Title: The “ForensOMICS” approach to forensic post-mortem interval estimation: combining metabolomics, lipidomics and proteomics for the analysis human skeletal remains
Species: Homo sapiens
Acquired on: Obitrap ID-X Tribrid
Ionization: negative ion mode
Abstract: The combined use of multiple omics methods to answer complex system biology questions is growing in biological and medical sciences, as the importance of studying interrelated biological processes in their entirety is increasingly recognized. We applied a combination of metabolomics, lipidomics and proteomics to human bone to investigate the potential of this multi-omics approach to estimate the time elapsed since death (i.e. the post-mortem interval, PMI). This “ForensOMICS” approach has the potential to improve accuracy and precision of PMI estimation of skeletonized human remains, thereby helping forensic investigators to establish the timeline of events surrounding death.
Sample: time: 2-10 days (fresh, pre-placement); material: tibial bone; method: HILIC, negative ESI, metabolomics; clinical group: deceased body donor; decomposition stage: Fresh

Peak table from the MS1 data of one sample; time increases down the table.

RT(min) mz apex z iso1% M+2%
3.42 608.319 3.4e4 - - -
3.42 519.388 3.0e4 - - -
3.42 643.197 2.9e4 - - -
3.43 396.257 9.2e4 - - -
3.43 619.564 7.2e4 1 38 -
3.43 600.373 7.1e4 - - -
3.43 438.287 6.8e4 - - -
3.43 606.321 6.6e4 - - -
3.43 389.300 5.6e4 - - -
3.43 441.278 5.2e4 - - -
3.43 512.175 4.4e4 - - -
3.43 396.846 4.1e4 - - -
3.43 625.259 4.0e4 - - -
3.43 355.284 3.8e4 - - -
3.43 432.192 3.8e4 - - -
3.43 1123.669 3.0e4 - - -
3.44 675.387 1.0e5 1 55 20
3.44 755.638 8.6e4 1 57 -
3.44 683.420 7.9e4 1 49 -
3.44 633.340 7.1e4 1 58 18
3.44 427.352 5.0e4 - - -
3.44 773.485 5.0e4 - - -
3.44 586.324 4.6e4 - - -
3.44 534.282 4.3e4 - - -
3.44 534.354 3.8e4 - - -
3.44 517.388 3.6e4 - - -
3.44 728.493 3.3e4 - - -
3.44 706.491 3.1e4 - - -
3.44 425.336 3.1e4 - - -
3.45 648.368 8.5e4 1 50 -
3.45 689.391 3.4e4 - - -
3.45 477.368 3.4e4 - - -
3.45 528.164 2.8e4 - - -
3.46 639.354 7.7e4 1 47 -
3.46 827.494 6.9e4 - - -
3.46 494.150 4.6e4 1 51 -
3.46 452.310 3.3e4 - - -
3.46 380.861 3.1e4 - - -
3.46 367.085 3.0e4 - - -
3.47 471.309 4.7e4 - - -
3.48 369.157 1.3e5 1 28 -
3.49 828.497 4.0e4 - - -
3.50 773.375 7.9e4 1 49 -
3.50 387.095 5.7e4 1 32 26
3.50 731.329 4.9e4 - - -
3.52 746.165 1.1e5 1 65 57
3.52 719.146 1.1e5 1 68 82
3.54 524.370 1.1e5 - - -
3.54 453.368 1.1e5 1 35 -
3.54 567.344 5.4e4 - - -
3.54 470.358 4.8e4 1 28 -
3.54 443.339 3.1e4 - - -
3.56 541.372 3.4e4 - - -
3.56 565.329 3.2e4 - - -
3.56 444.222 1.1e5 1 38 11
3.56 763.461 9.1e4 1 60 30
3.56 451.352 7.4e4 1 26 -
3.56 471.258 4.1e4 1 33 -
3.56 468.342 3.9e4 - - -
3.56 531.344 3.2e4 - - -
3.59 466.243 8.3e4 1 40 -
3.61 596.486 3.2e4 - - -
3.63 431.310 4.0e4 - - -
3.65 437.361 4.2e4 - - -
3.68 915.593 1.4e5 1 44 20
3.69 978.590 1.3e5 1 71 25
3.69 1075.577 5.0e4 1 69 43
3.69 523.362 3.3e4 - - -
3.70 361.124 5.0e4 - - -
3.71 621.343 3.4e4 1 54 -
3.72 461.361 1.1e5 1 45 -
3.72 524.358 3.7e4 1 32 -
3.72 879.191 2.9e4 - - -
3.72 955.188 2.9e4 1 83 -
3.76 577.445 1.1e5 1 37 -
3.77 559.470 5.4e4 1 45 -
3.82 451.341 4.7e4 1 36 -
3.82 488.321 3.3e4 - - -
3.83 459.325 8.7e4 1 25 -
3.86 423.325 4.6e4 - - -
3.86 693.492 3.2e4 - - -
3.89 570.241 3.3e4 - - -
3.90 588.835 5.7e4 - - -
3.91 452.268 1.2e5 1 28 63
3.91 442.239 9.1e4 1 20 90
3.91 473.253 2.8e4 - - -
4.01 461.361 6.5e4 1 30 -
4.01 523.362 3.5e4 - - -
4.02 1168.698 3.9e4 - - -
4.03 491.248 3.8e4 - - -
4.04 423.309 1.2e5 1 29 26
4.05 383.351 3.0e4 - - -
4.05 1167.695 5.3e4 - - -
4.05 584.823 3.2e4 - - -
4.06 495.301 1.2e5 1 38 37
4.08 522.320 6.4e4 1 38 -
4.09 724.809 3.4e4 - - -
4.09 479.383 3.2e4 - - -
4.10 593.360 2.9e4 - - -
4.13 794.506 5.3e4 - - -
